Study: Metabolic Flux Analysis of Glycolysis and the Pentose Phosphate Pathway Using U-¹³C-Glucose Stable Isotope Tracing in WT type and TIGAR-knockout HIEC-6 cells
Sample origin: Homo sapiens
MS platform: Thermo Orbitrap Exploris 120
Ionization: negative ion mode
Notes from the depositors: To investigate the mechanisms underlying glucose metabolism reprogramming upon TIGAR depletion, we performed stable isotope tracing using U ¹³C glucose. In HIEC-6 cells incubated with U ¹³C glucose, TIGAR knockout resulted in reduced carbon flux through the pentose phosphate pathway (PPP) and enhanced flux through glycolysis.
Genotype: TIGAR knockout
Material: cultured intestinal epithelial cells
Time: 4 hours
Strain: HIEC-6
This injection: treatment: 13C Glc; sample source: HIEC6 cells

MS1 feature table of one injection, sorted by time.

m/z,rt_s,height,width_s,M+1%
114.9493,60,3.0e5,6,-
114.9341,61,4.4e5,1,-
118.9269,61,2.8e5,5,-
101.0608,61,1.9e5,2,-
119.9470,62,3.0e5,15,-
190.8593,62,2.1e5,7,-
150.0561,62,8.2e5,4,-
166.0509,62,2.2e5,2,-
158.9391,62,1.8e6,2,-
146.8634,62,1.8e5,8,-
139.0764,63,2.0e5,1,-
146.9660,63,4.6e5,1,-
184.0696,63,7.2e5,1,-
168.0666,63,6.4e5,2,-
114.9341,63,4.4e5,5,-
142.9250,63,3.0e5,10,-
132.9002,63,2.1e5,1,-
136.8917,63,1.2e6,5,-
137.8919,64,1.8e5,27,-
375.0308,64,6.0e5,8,23
132.9002,64,2.6e5,5,-
411.0076,64,1.7e5,7,-
303.0253,65,1.9e5,5,21
135.8948,65,5.4e5,5,7
438.0265,65,2.1e5,6,-
136.8917,65,1.5e6,2,-
268.0439,65,8.0e5,4,11
287.0513,65,6.4e5,5,15
205.0482,65,5.1e5,5,10
264.9810,65,4.5e5,4,-
559.1045,65,2.2e5,3,-
265.0694,65,2.1e5,4,18
290.0259,65,1.9e5,4,-
322.9841,65,5.0e5,4,18
411.1037,65,3.6e5,3,22
217.8539,65,3.4e5,5,10
452.9742,65,3.3e5,6,-
263.0069,65,2.9e5,5,17
283.9912,65,2.6e5,4,25
621.3056,65,1.9e5,28,-
275.9605,65,1.8e5,4,-
216.8538,66,1.3e6,4,-
389.1218,66,8.4e5,3,23
300.0051,66,2.9e5,5,-
433.0856,66,2.6e5,3,18
492.9667,66,2.5e5,5,26
280.9971,66,1.9e5,3,-
299.0071,66,1.8e5,5,-
140.0798,66,3.8e5,4,-
73.0295,66,3.3e5,14,-
316.8901,66,2.2e5,11,-
178.8441,66,1.7e5,10,-
168.9894,66,9.0e5,5,-
101.0608,66,6.2e5,7,-
241.0249,66,2.6e5,4,-
117.9287,67,9.9e5,2,-
180.8421,67,1.7e5,9,-
135.8948,67,5.4e5,2,-
114.9493,67,3.3e5,8,-
161.9136,67,2.9e5,12,-
136.8917,68,1.4e6,2,-
99.9257,68,2.4e5,31,-
141.0170,68,1.2e6,4,-
135.8948,68,4.6e5,1,-
522.2838,68,3.3e5,31,-
115.0401,68,2.6e5,2,-
184.0696,69,9.7e5,1,-
135.8948,69,4.1e5,2,-
168.9893,69,8.0e5,6,-
115.0401,69,2.6e5,2,-
163.8403,70,4.0e5,19,-
132.9002,70,1.8e5,4,-
92.9280,70,1.7e5,4,-
141.0169,71,1.2e6,2,-
114.9341,71,4.5e5,13,-
165.8373,71,3.9e5,18,-
118.9269,72,2.6e5,4,-
142.9249,72,2.6e5,3,-
134.0472,72,4.8e5,5,-
183.0663,72,4.4e5,3,-
114.9493,72,3.0e5,2,-
119.9470,73,3.3e5,6,-
160.9357,73,1.0e6,1,-
118.9269,73,2.6e5,4,-
119.9470,74,3.3e5,2,-
141.0169,74,1.3e6,4,-
135.8948,74,4.0e5,4,-
142.9250,74,2.7e5,7,-
84.9512,74,2.4e5,1,-
82.9541,75,6.6e5,2,-
599.3204,75,7.0e5,34,32
160.9358,75,1.1e6,1,-
119.9470,75,3.1e5,2,-
73.0295,76,2.8e5,2,-
136.8917,76,9.7e5,1,-
136.8917,77,9.8e5,3,-
619.2889,77,5.2e5,30,31
73.0295,77,2.5e5,1,-
118.9269,77,2.5e5,3,-
85.0043,77,2.2e5,13,-
92.9280,77,1.8e5,2,-
135.8948,77,3.8e5,6,-
101.0608,78,2.0e5,36,-
181.0506,79,2.1e5,4,12
235.9737,79,1.4e6,18,-
118.9269,80,2.2e5,1,-
92.9280,80,1.9e5,9,-
141.0169,80,1.3e6,5,-
597.3046,80,4.3e5,33,35
205.1185,81,1.8e5,6,-
126.9050,81,1.2e6,2,-
226.8303,81,3.9e5,2,-
168.9894,81,7.8e5,5,-
198.0884,81,3.0e5,2,-
141.0169,82,1.3e6,3,-
73.0295,82,2.7e5,5,-
170.8332,82,1.7e5,36,-
119.9470,82,3.1e5,4,-
142.9250,82,2.5e5,2,-
243.0622,82,1.0e6,4,10
158.9391,83,1.7e6,2,-
279.0390,83,3.3e5,3,-
200.0564,83,1.7e5,4,-
135.0312,83,5.0e5,1,-
114.9493,84,2.8e5,13,-
136.8917,84,9.4e5,4,-
135.8948,84,3.3e5,3,-
119.9470,84,3.3e5,2,-
168.9893,84,6.9e5,4,-
201.0255,84,1.9e5,54,-
141.0169,85,1.2e6,3,-
73.0295,85,2.4e5,5,-
142.9250,85,2.3e5,5,-
114.9341,85,4.1e5,2,-
118.9269,85,2.5e5,2,-
85.0043,85,2.9e5,12,-
112.0516,85,2.5e5,2,-
136.8917,86,8.0e5,1,-
121.0295,86,6.4e5,4,7
154.9474,86,2.4e5,8,-
158.9391,87,1.7e6,8,-
114.9341,87,4.4e5,3,-
118.9269,87,2.4e5,1,-
192.0666,87,1.7e5,5,15
168.9894,87,6.7e5,3,-
271.9404,87,2.4e5,61,-
229.9298,87,2.2e5,61,-
143.9914,87,1.8e5,20,-
141.0169,88,1.3e6,2,-
92.9280,88,1.8e5,2,-
136.8917,88,8.0e5,7,-
235.9737,89,1.6e6,10,-
114.9341,89,3.9e5,2,-
141.0169,89,1.3e6,1,-
116.9725,89,2.7e5,4,-
92.9280,90,1.7e5,5,-
305.0231,90,1.7e5,60,-
143.9914,90,2.1e5,3,-
172.9579,90,1.9e5,28,-
141.0169,91,1.3e6,1,-
170.8332,91,1.7e5,6,-
119.9470,91,3.4e5,6,-
160.9358,91,9.5e5,1,-
234.9915,91,2.6e5,3,6
114.9341,92,3.8e5,4,-
158.9391,92,1.6e6,2,-
143.9914,92,2.2e5,2,-
194.9058,92,1.6e6,3,-
209.0455,92,4.6e5,4,13
163.8403,93,1.9e5,4,-
135.8948,94,2.7e5,2,-
208.1190,94,2.0e5,3,9
168.9894,94,7.0e5,4,-
144.8664,94,4.3e5,1,-
190.8593,94,3.7e5,1,-
192.8563,94,2.4e5,1,-
173.8824,95,5.9e5,4,-
231.9435,95,3.7e5,1,-
141.0169,95,1.2e6,2,-
456.8390,95,3.1e5,3,-
106.9184,95,1.6e6,1,-
201.9061,95,7.8e5,3,-
316.9212,95,3.4e5,3,-
245.8864,95,2.2e5,2,-
541.8166,95,2.1e5,3,-
212.0751,95,2.0e5,21,-
642.7679,95,1.8e5,2,-
225.9266,96,1.2e6,3,-
161.9136,96,1.1e6,3,-
115.9207,96,3.4e5,4,-
502.8502,96,2.9e5,2,-
587.8277,96,2.8e5,2,-
626.7940,96,1.7e5,2,-
249.8920,96,1.4e6,2,-
210.9498,96,7.3e5,2,11
247.8984,96,7.3e5,2,-
401.8986,96,7.0e5,3,-
486.8763,96,5.2e5,3,-
371.8613,96,3.3e5,2,-
73.0295,96,2.9e5,13,-
656.8314,96,2.8e5,2,-
240.9248,96,2.1e5,4,-
202.0788,96,1.2e6,3,14
231.9436,96,8.1e5,2,-
571.8538,96,3.8e5,2,-
417.8727,96,2.8e5,2,-
672.8054,96,2.5e5,2,-
203.0866,97,6.6e5,3,-
235.8438,97,4.1e5,3,-
201.0709,97,2.9e5,2,-
120.0316,97,2.5e5,16,-
219.8752,97,4.0e5,4,-
218.8758,97,2.1e5,2,-
217.8782,97,1.1e6,4,-
216.8803,97,5.2e5,4,-
125.8924,97,3.9e5,2,-
144.8664,97,3.8e5,1,-
146.8634,97,2.3e5,1,-
192.8562,97,2.2e5,1,-
190.8593,98,3.4e5,2,-
141.0169,98,1.1e6,1,-
136.8917,98,6.4e5,12,-
135.8948,98,2.2e5,12,-
143.9914,99,2.4e5,1,-
158.9391,99,1.3e6,3,-
154.9474,99,2.1e5,2,-
201.0255,99,2.8e5,5,-
141.0169,100,1.5e6,2,-
119.9470,100,3.2e5,28,-
114.9493,100,2.0e5,4,-
117.9287,100,7.0e5,6,-
114.9341,100,3.1e5,3,-
85.0295,100,2.1e5,4,-
118.9269,100,1.9e5,2,-
170.8332,100,1.7e5,3,-
191.9838,100,2.2e5,72,-
172.9579,101,1.7e5,13,-
170.8332,101,1.7e5,1,-
190.0543,102,7.1e5,4,-
114.9341,102,3.0e5,2,-
154.9474,102,2.2e5,15,-
170.8332,102,1.9e5,2,-
118.9269,102,1.7e5,4,-
159.9392,102,3.7e5,6,-
192.0610,102,2.6e5,4,-
194.9058,103,1.4e6,22,-
141.0169,104,1.6e6,4,-
158.9391,104,1.4e6,5,-
114.9493,104,2.2e5,3,-
117.9287,104,6.4e5,6,-
114.9341,104,2.9e5,4,-
160.9358,105,6.9e5,1,-
271.9404,105,2.3e5,29,-
229.9299,105,2.4e5,29,-
191.9838,105,2.7e5,3,-
141.0169,106,1.6e6,2,-
143.9915,106,2.7e5,3,-
151.0261,106,1.9e5,1,-
114.9493,107,2.3e5,2,-
201.0255,107,3.9e5,7,-
168.9894,107,5.4e5,54,-
191.9838,107,2.9e5,2,-
143.9914,108,2.8e5,2,-
151.0261,108,3.7e5,2,6
141.0169,109,1.7e6,1,-
191.9838,109,3.4e5,1,-
158.9393,110,1.3e6,2,-
114.9341,110,2.5e5,1,-
141.0169,110,1.8e6,1,-
191.9838,110,3.2e5,1,-
186.1136,110,3.4e5,4,15
114.9341,110,2.5e5,5,-
168.8362,110,2.1e5,12,-
143.9914,111,2.8e5,3,-
114.9493,111,2.3e5,8,-
158.9391,111,1.4e6,7,1
116.9725,112,3.2e5,2,-
117.9287,112,5.5e5,4,-
143.9914,113,2.9e5,2,-
191.9838,113,3.5e5,3,-
141.0169,113,1.8e6,3,-
85.0043,114,3.4e5,14,-
117.9287,114,4.7e5,1,-
158.9394,114,1.3e6,1,-
201.0255,114,4.8e5,7,9
191.9838,114,3.5e5,4,-
141.0169,115,1.8e6,5,-
143.9914,115,3.0e5,6,-
154.9474,115,1.8e5,3,-
142.9250,115,3.5e5,9,-
117.9287,116,4.5e5,2,-
267.0735,117,7.8e5,4,-
85.0043,117,3.4e5,5,-
272.0903,118,3.5e5,4,10
159.9392,118,5.3e5,14,-
114.9341,118,2.1e5,4,-
117.9287,119,4.3e5,4,-
168.8362,119,2.5e5,5,-
141.0169,120,1.8e6,1,-
201.0255,120,5.0e5,18,-
191.9838,120,3.8e5,2,-
217.0030,120,1.1e6,20,-
141.0169,120,1.8e6,1,-
154.9474,120,1.7e5,5,-
117.9287,121,4.1e5,3,-
143.9914,121,2.8e5,1,-
158.9391,121,1.3e6,4,-
211.9292,122,2.1e5,29,-
116.9725,123,3.3e5,2,-
191.9838,123,3.6e5,4,-
255.0978,123,6.4e5,4,11
143.9915,123,3.0e5,5,-
142.9249,124,4.7e5,9,-
168.8362,124,2.8e5,4,-
236.9713,124,9.3e5,28,-
191.9838,124,3.6e5,2,-
481.9827,125,1.7e5,19,-
164.0716,125,2.3e5,1,-
317.9768,125,1.7e5,25,-
158.9391,125,1.3e6,4,-
168.8363,125,3.3e5,3,-
170.8332,126,5.3e5,18,-
163.8403,126,1.7e5,9,-
117.9287,126,4.8e5,2,-
238.9128,127,5.1e5,36,-
321.0388,128,5.4e5,3,-
99.9257,128,2.7e5,8,-
306.0834,128,1.7e5,6,-
72.0091,128,8.6e5,1,-
190.0996,128,7.2e5,3,7
299.0210,128,3.2e5,7,-
135.8948,128,2.5e5,6,-
115.9207,128,1.2e6,1,-
427.1186,128,2.5e5,4,-
112.0517,128,1.7e5,103,-
280.0125,128,9.4e5,5,14
632.1524,128,4.2e5,4,-
201.9966,128,2.6e5,3,-
115.0401,128,2.5e5,1,-
296.9367,128,2.4e5,4,-
281.0104,128,2.2e5,5,-
101.9338,128,2.2e5,3,-
250.0526,128,2.1e5,4,-
316.8901,128,1.9e5,5,-
236.1054,128,1.7e5,4,-
550.1494,129,9.7e5,3,-
222.0303,129,7.0e5,5,13
449.0636,129,4.9e5,3,17
297.9386,129,4.3e5,3,10
385.0703,129,3.7e5,4,33
161.9356,129,3.4e5,19,-
114.9493,129,3.2e5,26,-
322.0609,129,3.2e5,6,-
236.9528,129,2.5e5,12,-
737.2103,129,2.3e5,3,-
819.2130,129,1.8e5,3,-
551.1470,129,1.8e6,3,27
115.9208,129,1.4e6,2,-
202.0788,129,7.9e5,4,15
117.9287,129,7.7e5,4,-
136.8917,129,7.4e5,5,-
203.0866,129,6.1e5,4,-
433.1357,129,5.6e5,4,25
367.1065,129,5.2e5,3,18
538.1936,129,4.6e5,3,27
738.2090,129,2.9e5,2,54
201.0710,129,2.7e5,3,22
421.0471,129,2.4e5,4,-
515.1388,129,2.3e5,5,33
620.1965,129,1.9e5,3,-
249.0493,129,1.7e6,4,-
100.9336,129,1.6e6,2,-
445.0915,129,1.0e6,4,-
340.0336,129,6.9e5,6,-
319.9616,129,5.5e5,5,-
633.1503,129,5.0e5,4,51
820.2123,129,2.5e5,3,52
715.1538,129,2.5e5,5,-
197.1547,129,2.1e5,15,-
224.0277,130,3.8e5,6,-
115.0401,130,3.3e5,2,-
342.0289,130,2.9e5,6,22
301.9331,130,2.5e5,4,-
447.0861,130,2.2e5,4,43
234.0071,130,1.8e5,5,-
341.0314,130,1.1e6,7,16
527.0947,130,2.4e5,5,-
128.0353,130,1.7e5,36,-
528.0919,130,3.1e5,5,32
142.9250,131,6.8e5,10,-
85.0043,131,3.4e5,16,-
316.9871,131,2.3e5,7,10
159.9392,131,8.5e5,15,4
117.9287,132,4.8e5,1,-
141.0170,132,1.4e6,3,-
304.9791,132,3.4e5,4,-
191.9838,133,3.6e5,8,-
158.9391,133,1.8e6,6,-
117.9287,133,4.7e5,2,-
211.9292,133,1.7e5,3,-
